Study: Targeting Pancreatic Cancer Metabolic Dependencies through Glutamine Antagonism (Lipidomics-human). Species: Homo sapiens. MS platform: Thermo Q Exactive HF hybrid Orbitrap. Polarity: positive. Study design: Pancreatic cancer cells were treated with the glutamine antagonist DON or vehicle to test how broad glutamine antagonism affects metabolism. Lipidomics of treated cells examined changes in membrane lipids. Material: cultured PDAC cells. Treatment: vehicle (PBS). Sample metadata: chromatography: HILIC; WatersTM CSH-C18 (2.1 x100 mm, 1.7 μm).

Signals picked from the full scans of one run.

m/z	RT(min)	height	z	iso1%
441.787	2.49	8.2e4	-	-
121.482	2.49	8.2e4	-	-
800.615	2.49	8.1e4	-	-
357.214	2.49	7.9e4	-	-
429.373	2.49	7.7e4	-	-
674.511	2.49	7.5e4	-	-
780.552	2.49	7.2e4	-	-
465.441	2.49	7.0e4	-	-
748.527	2.49	6.5e4	-	-
480.337	2.49	6.3e4	-	-
354.242	2.49	6.1e4	-	-
376.313	2.49	6.0e4	-	-
730.573	2.49	5.9e4	-	-
806.569	2.49	5.6e4	-	-
260.688	2.49	5.4e4	-	-
121.516	2.49	4.8e4	-	-
536.503	2.49	4.6e4	-	-
734.603	2.49	4.5e4	-	-
554.175	2.49	4.2e4	-	-
409.378	2.52	1.5e5	-	-
506.253	2.52	1.3e5	-	-
71.086	2.52	1.3e5	-	-
766.537	2.52	1.1e5	1	60
706.574	2.52	1.0e5	-	-
352.357	2.52	8.3e4	-	-
295.195	2.52	8.1e4	-	-
565.315	2.52	7.9e4	-	-
792.589	2.52	7.8e4	-	-
272.688	2.52	7.5e4	-	-
399.358	2.52	7.5e4	-	-
369.300	2.52	7.1e4	-	-
290.189	2.52	6.2e4	-	-
544.368	2.52	6.1e4	-	-
734.497	2.52	6.0e4	-	-
280.704	2.52	5.4e4	-	-
338.453	2.52	5.2e4	-	-
71.086	2.55	1.2e5	-	-
812.616	2.55	1.1e5	1	74
387.310	2.55	9.1e4	-	-
386.341	2.55	7.3e4	-	-
732.194	2.55	5.6e4	-	-
357.300	2.55	5.3e4	-	-
339.232	2.58	1.6e5	-	-
177.127	2.58	1.5e5	-	-
440.410	2.58	1.4e5	-	-
371.448	2.58	1.3e5	-	-
121.527	2.58	1.3e5	-	-
511.352	2.58	1.1e5	-	-
144.081	2.58	1.1e5	-	-
426.377	2.58	1.1e5	-	-
402.336	2.58	1.1e5	-	-
466.175	2.58	9.4e4	-	-
795.608	2.58	9.2e4	-	-
350.206	2.58	8.9e4	2	46
811.602	2.58	8.5e4	-	-
451.389	2.58	8.0e4	-	-
384.253	2.58	7.7e4	-	-
77.715	2.58	7.7e4	-	-
199.966	2.58	7.6e4	-	-
389.111	2.58	7.3e4	-	-
485.762	2.58	7.1e4	-	-
375.310	2.58	6.8e4	-	-
478.300	2.58	6.7e4	-	-
599.390	2.58	5.2e4	-	-
408.368	2.60	1.7e5	-	-
426.300	2.60	1.5e5	-	-
283.161	2.60	1.1e5	-	-
550.233	2.60	1.1e5	-	-
757.556	2.60	1.1e5	-	-
442.295	2.60	1.1e5	-	-
271.227	2.60	9.7e4	-	-
382.310	2.60	9.4e4	-	-
307.190	2.60	9.2e4	-	-
331.247	2.60	9.2e4	-	-
324.290	2.60	9.1e4	-	-
362.160	2.60	9.1e4	-	-
294.279	2.60	9.0e4	-	-
676.490	2.60	8.5e4	-	-
358.310	2.60	7.8e4	-	-
484.384	2.60	7.8e4	-	-
728.558	2.60	7.4e4	-	-
403.341	2.60	7.4e4	-	-
355.069	2.60	7.3e4	-	-
446.316	2.60	6.2e4	-	-
121.417	2.60	6.0e4	-	-
334.310	2.60	6.0e4	-	-
121.496	2.60	4.7e4	-	-
174.086	2.64	1.7e5	-	-
299.258	2.64	1.6e5	-	-
77.727	2.64	1.5e5	-	-
77.772	2.64	1.5e5	-	-
205.086	2.64	1.2e5	-	-
277.180	2.64	1.2e5	-	-
221.117	2.64	1.2e5	-	-
296.295	2.64	1.2e5	-	-
342.336	2.64	1.1e5	-	-
121.459	2.64	1.1e5	-	-
368.154	2.64	1.0e5	-	-
281.247	2.64	9.8e4	-	-
352.263	2.64	9.8e4	-	-
375.243	2.64	9.3e4	-	-
664.527	2.64	8.2e4	-	-
313.237	2.64	7.6e4	-	-
440.357	2.64	7.5e4	-	-
322.078	2.64	7.4e4	-	-
283.263	2.64	7.2e4	-	-
702.507	2.64	6.3e4	-	-
811.667	2.64	6.3e4	-	-
380.337	2.64	6.2e4	-	-
121.493	2.64	5.7e4	-	-
776.579	2.64	5.6e4	-	-
77.765	2.64	4.4e4	-	-
280.263	2.66	1.7e5	-	-
98.985	2.66	1.5e5	-	-
768.553	2.66	1.0e5	-	-
394.147	2.66	8.8e4	-	-
692.522	2.66	8.2e4	-	-
311.294	2.66	7.4e4	-	-
675.543	2.66	7.1e4	-	-
302.196	2.66	7.1e4	-	-
386.196	2.66	6.7e4	-	-
486.114	2.66	6.6e4	-	-
814.687	2.66	6.3e4	-	-
217.159	2.66	6.3e4	-	-
376.321	2.66	5.8e4	-	-
387.043	2.69	1.7e5	-	-
148.990	2.69	1.6e5	-	-
300.386	2.69	1.5e5	-	-
298.274	2.69	1.3e5	-	-
77.762	2.69	1.3e5	-	-
342.300	2.69	1.2e5	-	-
174.170	2.69	1.1e5	-	-
346.274	2.69	9.3e4	-	-
329.005	2.69	9.2e4	-	-
297.242	2.69	8.6e4	-	-
161.096	2.69	8.5e4	-	-
200.118	2.69	7.1e4	-	-
228.232	2.69	6.8e4	-	-
343.199	2.69	6.8e4	-	-
291.253	2.69	6.6e4	-	-
314.248	2.69	6.1e4	-	-
404.061	2.69	6.1e4	-	-
116.071	2.69	5.5e4	-	-
77.773	2.72	1.7e5	-	-
304.263	2.72	1.5e5	-	-
119.086	2.72	1.5e5	-	-
508.180	2.72	1.4e5	-	-
77.727	2.72	1.4e5	-	-
121.440	2.72	1.4e5	-	-
236.113	2.72	1.2e5	-	-
485.358	2.72	1.2e5	-	-
384.296	2.72	1.0e5	-	-
257.185	2.72	8.9e4	-	-
77.741	2.72	8.6e4	-	-
102.092	2.72	8.4e4	-	-
705.588	2.72	7.7e4	-	-
327.008	2.72	7.5e4	-	-
77.715	2.72	6.9e4	-	-
209.190	2.72	5.9e4	-	-
77.766	2.72	5.4e4	-	-
263.237	2.72	4.7e4	-	-
210.135	2.75	1.7e5	-	-
249.112	2.75	1.6e5	-	-
95.086	2.75	1.2e5	-	-
209.117	2.75	1.2e5	-	-
174.169	2.75	1.2e5	-	-
244.227	2.75	1.1e5	-	-
337.216	2.75	1.1e5	-	-
302.232	2.75	1.1e5	-	-
442.337	2.75	1.0e5	-	-
159.065	2.75	1.0e5	-	-
121.529	2.75	9.9e4	-	-
195.065	2.75	9.1e4	-	-
314.269	2.75	8.0e4	-	-
385.987	2.75	7.0e4	-	-
404.353	2.75	6.5e4	-	-
121.101	2.75	6.3e4	-	-
354.993	2.75	6.1e4	-	-
290.009	2.75	5.9e4	-	-
157.170	2.78	1.3e5	-	-
748.618	2.78	1.2e5	-	-
754.536	2.78	9.0e4	-	-
367.269	2.78	7.3e4	-	-
380.232	2.78	7.0e4	-	-
283.118	2.78	6.3e4	-	-
412.180	2.78	6.2e4	-	-
131.086	2.78	5.6e4	-	-
158.154	2.81	1.7e5	-	-
267.186	2.81	1.7e5	-	-
355.368	2.81	1.6e5	-	-
327.337	2.81	1.4e5	-	-
278.248	2.81	1.4e5	-	-
121.439	2.81	1.3e5	-	-
373.379	2.81	1.2e5	-	-
813.683	2.81	1.1e5	-	-
122.068	2.81	1.0e5	-	-
109.102	2.81	9.7e4	-	-
409.162	2.81	9.6e4	-	-
460.269	2.81	9.5e4	-	-
214.180	2.81	9.0e4	-	-
